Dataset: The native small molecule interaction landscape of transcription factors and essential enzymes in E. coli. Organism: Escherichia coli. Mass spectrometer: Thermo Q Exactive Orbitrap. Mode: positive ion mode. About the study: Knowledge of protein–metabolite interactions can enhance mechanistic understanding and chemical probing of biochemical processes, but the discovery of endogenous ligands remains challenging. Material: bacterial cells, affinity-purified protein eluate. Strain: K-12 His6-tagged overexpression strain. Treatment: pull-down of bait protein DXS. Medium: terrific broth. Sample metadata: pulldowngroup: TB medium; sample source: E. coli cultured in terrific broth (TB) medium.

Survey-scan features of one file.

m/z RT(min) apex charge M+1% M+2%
208.938 5.05 4.8e4 - - -
181.131 5.09 4.1e4 - - -
137.115 5.09 3.7e4 - - -
377.178 5.12 6.7e4 - - -
516.315 5.22 4.8e4 - - -
183.149 5.24 7.5e4 - - -
355.196 5.33 3.7e4 - - -
514.252 5.35 6.0e4 - - -
117.986 5.35 5.0e4 - - -
118.020 5.39 3.9e4 - - -
377.178 5.45 6.3e4 - - -
204.250 5.52 6.1e4 - - -
329.245 5.52 5.9e4 - - -
877.818 5.52 5.4e4 - - -
118.259 5.52 5.1e4 - - -
180.101 5.56 4.9e4 - - -
121.130 5.56 4.1e4 - - -
381.190 5.60 5.5e4 - - -
240.221 5.62 5.2e4 - - -
242.284 5.64 5.5e4 - - -
184.888 5.64 4.6e4 - - -
470.326 5.66 5.0e4 - - -
341.995 5.69 7.0e4 - - -
168.945 5.69 6.5e4 - - -
164.143 5.73 7.5e4 - - -
192.174 5.73 6.4e4 - - -
709.184 5.73 5.5e4 - - -
126.127 5.73 5.4e4 - - -
364.187 5.73 4.6e4 - - -
118.225 5.73 4.1e4 - - -
118.020 5.75 4.8e4 - - -
132.138 5.77 5.9e4 - - -
553.129 5.77 4.5e4 - - -
218.189 5.79 4.8e4 - - -
392.024 5.81 7.5e4 - - -
197.164 5.81 6.5e4 - - -
118.091 5.83 6.6e4 - - -
181.131 5.83 6.4e4 - - -
180.101 5.83 4.7e4 - - -
208.938 5.83 4.6e4 - - -
186.221 5.88 6.7e4 - - -
709.184 5.88 5.8e4 - - -
877.818 5.88 5.3e4 - - -
234.917 5.90 7.6e4 - - -
179.162 5.90 5.0e4 - - -
377.178 5.96 5.1e4 - - -
525.083 6.02 5.0e4 - - -
121.130 6.09 4.1e4 - - -
194.117 6.09 3.8e4 - - -
224.257 6.11 4.9e4 - - -
329.246 6.15 5.1e4 - - -
357.144 6.17 5.8e4 - - -
381.190 6.19 6.9e4 - - -
241.230 6.24 6.1e4 - - -
152.070 6.24 5.2e4 - - -
877.818 6.30 7.7e4 - - -
118.225 6.36 4.8e4 - - -
320.170 6.42 5.1e4 - - -
317.218 6.49 6.1e4 - - -
121.130 6.53 5.6e4 - - -
367.136 6.53 5.2e4 - - -
375.129 6.55 4.0e4 - - -
240.221 6.63 6.9e4 - - -
357.144 6.67 7.6e4 - - -
359.133 6.69 5.5e4 - - -
400.110 6.71 6.1e4 - - -
181.131 6.88 5.5e4 - - -
121.130 6.94 7.7e4 - - -
180.101 7.07 7.2e4 - - -
